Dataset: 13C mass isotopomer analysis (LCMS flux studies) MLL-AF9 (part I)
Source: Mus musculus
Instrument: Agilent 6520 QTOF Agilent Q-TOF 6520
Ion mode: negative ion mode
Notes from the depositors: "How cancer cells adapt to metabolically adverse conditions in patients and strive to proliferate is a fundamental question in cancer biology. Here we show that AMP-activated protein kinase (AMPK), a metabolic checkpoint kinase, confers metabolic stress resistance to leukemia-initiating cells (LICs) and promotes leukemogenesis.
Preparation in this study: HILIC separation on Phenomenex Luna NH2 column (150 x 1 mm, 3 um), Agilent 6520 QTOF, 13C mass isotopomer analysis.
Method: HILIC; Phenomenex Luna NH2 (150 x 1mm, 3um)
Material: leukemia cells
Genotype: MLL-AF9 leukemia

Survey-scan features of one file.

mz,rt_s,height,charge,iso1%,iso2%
956.976,933,1.6e3,-,-,-
175.937,933,1.6e3,-,-,-
201.021,933,1.4e3,-,-,-
643.018,933,1.3e3,-,-,-
252.913,934,4.1e3,-,-,-
268.973,934,3.2e3,-,-,-
216.908,934,3.2e3,-,-,-
176.930,934,2.4e3,-,-,-
523.046,934,2.3e3,-,-,-
317.104,934,1.9e3,-,-,-
398.015,934,1.7e3,-,-,-
664.117,935,4.6e3,1,36,-
386.998,936,4.4e3,1,20,-
705.991,936,4.2e3,-,-,-
349.053,936,1.6e3,-,-,-
170.885,936,1.3e3,-,-,-
319.043,937,4.0e3,-,-,-
358.995,937,3.6e3,1,18,-
419.015,937,3.2e3,-,-,-
154.942,937,3.1e3,-,-,-
480.065,937,1.8e3,-,-,-
243.023,937,1.6e3,-,-,-
132.869,937,1.3e3,-,-,-
288.950,938,6.1e3,-,-,-
321.050,938,5.2e3,-,-,-
404.042,938,4.5e3,-,-,-
198.951,938,2.4e3,-,-,-
336.999,938,2.2e3,-,-,-
188.962,938,2.1e3,-,-,-
286.969,938,1.6e3,-,-,-
339.002,938,1.5e3,-,-,-
304.061,938,1.5e3,-,-,-
199.000,939,2.6e3,-,-,-
276.933,939,2.6e3,-,-,-
198.954,939,2.5e3,-,-,-
138.981,939,2.4e3,-,-,-
168.989,939,2.0e3,-,-,-
192.960,939,1.4e3,-,-,-
636.250,939,1.4e3,-,-,-
675.315,940,4.4e3,2,69,-
318.983,940,2.9e3,-,-,-
198.999,940,2.7e3,-,-,-
481.051,940,1.6e3,-,-,-
146.044,940,1.3e3,-,-,-
308.077,941,3.7e3,1,19,-
316.980,941,2.8e3,-,-,-
318.075,941,1.9e3,-,-,-
136.937,941,1.4e3,-,-,-
519.107,942,3.8e3,1,32,-
400.025,942,3.4e3,-,-,-
276.929,942,2.9e3,-,-,-
470.142,942,2.2e3,1,41,-
354.051,942,2.1e3,-,-,-
711.314,942,1.9e3,2,78,-
132.871,942,1.9e3,-,-,-
582.073,942,1.6e3,-,-,-
336.901,942,1.5e3,-,-,-
274.057,942,1.5e3,-,-,-
618.237,942,1.4e3,-,-,-
782.712,943,1.7e3,-,-,-
444.130,943,1.5e3,-,-,-
748.361,943,1.4e3,3,96,-
380.002,944,3.6e3,-,-,-
338.065,944,2.1e3,-,-,-
201.022,944,1.9e3,-,-,-
241.056,944,1.5e3,-,-,-
195.809,944,1.3e3,-,-,-
719.350,945,4.7e3,3,109,-
328.054,945,2.0e3,-,-,-
1079.530,946,4.9e3,2,125,-
200.986,946,2.3e3,-,-,-
646.081,946,2.1e3,-,-,-
330.065,946,2.0e3,-,-,-
669.104,947,2.4e3,-,-,-
135.045,947,1.8e3,-,-,-
380.985,948,5.9e3,-,-,-
280.022,948,3.2e3,-,-,-
396.959,948,1.3e3,-,-,-
143.106,948,1.3e3,-,-,-
478.982,949,3.5e3,-,-,-
692.073,949,2.8e3,-,-,-
210.999,950,5.9e3,1,14,-
382.990,950,5.5e3,1,33,-
493.025,950,4.2e3,1,23,28
630.110,950,3.4e3,1,27,-
674.104,950,2.7e3,-,-,-
255.232,950,2.6e3,-,-,-
324.944,950,2.1e3,-,-,-
518.063,950,1.8e3,-,-,-
730.054,950,1.7e3,-,-,-
246.969,950,1.4e3,-,-,-
502.009,951,4.0e3,-,-,-
516.051,951,3.9e3,-,-,-
697.133,951,2.1e3,1,41,-
150.978,951,2.0e3,-,-,-
731.070,951,1.8e3,-,-,-
174.946,951,1.5e3,-,-,-
455.955,951,1.5e3,-,-,-
112.936,952,6.0e3,-,-,-
134.046,952,5.7e3,-,-,-
715.099,952,5.5e3,1,28,19
653.137,952,4.3e3,1,30,-
450.030,952,2.4e3,1,21,-
408.022,952,1.4e3,-,-,-
243.063,952,1.3e3,-,-,-
753.082,952,1.3e3,1,41,-
419.986,953,3.7e3,1,29,48
304.041,953,3.1e3,-,-,-
609.764,953,2.2e3,2,67,-
1019.249,953,1.8e3,1,45,-
461.975,953,1.4e3,-,-,-
476.071,953,1.3e3,-,-,-
1040.179,953,1.3e3,1,55,-
509.120,955,3.9e3,2,39,-
132.867,955,2.0e3,-,-,-
266.034,956,5.5e3,1,10,-
423.028,956,1.5e3,-,-,-
134.864,957,1.9e3,-,-,-
132.871,957,1.4e3,-,-,-
322.046,958,1.6e3,-,-,-
473.692,958,1.4e3,-,-,-
195.811,958,1.3e3,-,-,-
948.400,959,3.7e3,1,49,25
668.788,959,3.3e3,2,70,-
465.155,959,1.3e3,-,-,-
601.321,960,3.9e3,1,39,-
217.002,960,3.7e3,-,-,-
210.931,960,2.4e3,-,-,-
201.024,960,1.4e3,-,-,-
331.104,961,1.9e3,-,-,-
503.270,961,1.9e3,-,-,-
329.088,961,1.4e3,-,-,-
458.182,962,5.2e3,1,28,-
388.134,962,1.8e3,-,-,-
587.306,962,1.8e3,-,-,-
515.277,962,1.7e3,1,39,-
115.075,962,1.5e3,-,-,-
520.111,963,2.1e3,-,-,-
501.256,963,1.9e3,-,-,-
318.079,963,1.5e3,-,-,-
390.129,963,1.4e3,-,-,-
488.266,963,1.3e3,-,-,-
276.048,963,1.3e3,-,-,-
274.054,964,2.4e3,-,-,-
271.157,964,1.7e3,-,-,-
120.013,964,1.6e3,-,-,-
823.389,964,1.3e3,-,-,-
330.080,964,1.3e3,-,-,-
332.915,965,4.3e3,-,-,-
521.110,965,3.2e3,-,-,-
845.359,965,1.8e3,-,-,-
288.066,965,1.7e3,-,-,-
486.248,965,1.7e3,-,-,-
85.028,965,1.6e3,-,-,-
423.092,965,1.5e3,-,-,-
489.270,965,1.5e3,-,-,-
389.123,965,1.4e3,-,-,-
445.216,965,1.3e3,-,-,-
312.907,966,5.3e3,1,23,45
519.109,966,4.8e3,-,-,-
325.030,966,4.4e3,-,-,-
260.918,966,4.0e3,-,-,-
608.062,966,3.4e3,-,-,-
134.887,966,3.2e3,-,-,-
331.918,966,2.6e3,-,-,-
470.253,966,2.4e3,-,-,-
816.378,966,2.0e3,-,-,-
388.128,966,1.9e3,-,-,-
818.060,966,1.3e3,3,207,-
443.129,967,5.5e3,1,33,-
276.930,967,4.2e3,-,-,-
607.796,967,2.7e3,2,74,-
513.290,967,1.7e3,-,-,-
318.075,967,1.4e3,-,-,-
311.911,967,1.3e3,-,-,-
636.246,967,1.3e3,-,-,-
517.261,967,1.3e3,-,-,-
380.904,968,2.1e3,1,33,27
1015.437,968,1.7e3,1,52,-
195.031,968,1.6e3,-,-,-
472.244,968,1.5e3,-,-,-
529.288,968,1.4e3,1,48,-
235.180,968,1.3e3,-,-,-
606.075,969,5.7e3,1,34,-
331.100,969,2.0e3,-,-,-
271.154,969,1.8e3,-,-,-
136.935,969,1.6e3,-,-,-
327.031,970,2.1e3,-,-,-
197.806,970,2.0e3,-,-,-
128.033,970,1.8e3,-,-,-
143.045,970,1.6e3,-,-,-
132.872,970,1.5e3,-,-,-
317.097,970,1.3e3,-,-,-
343.078,970,1.3e3,-,-,-
249.034,971,4.1e3,-,-,-
208.933,971,4.1e3,1,13,45
345.089,971,3.2e3,-,-,-
649.095,972,4.5e3,1,25,24
329.921,972,2.2e3,-,-,-
136.889,972,1.7e3,-,-,-
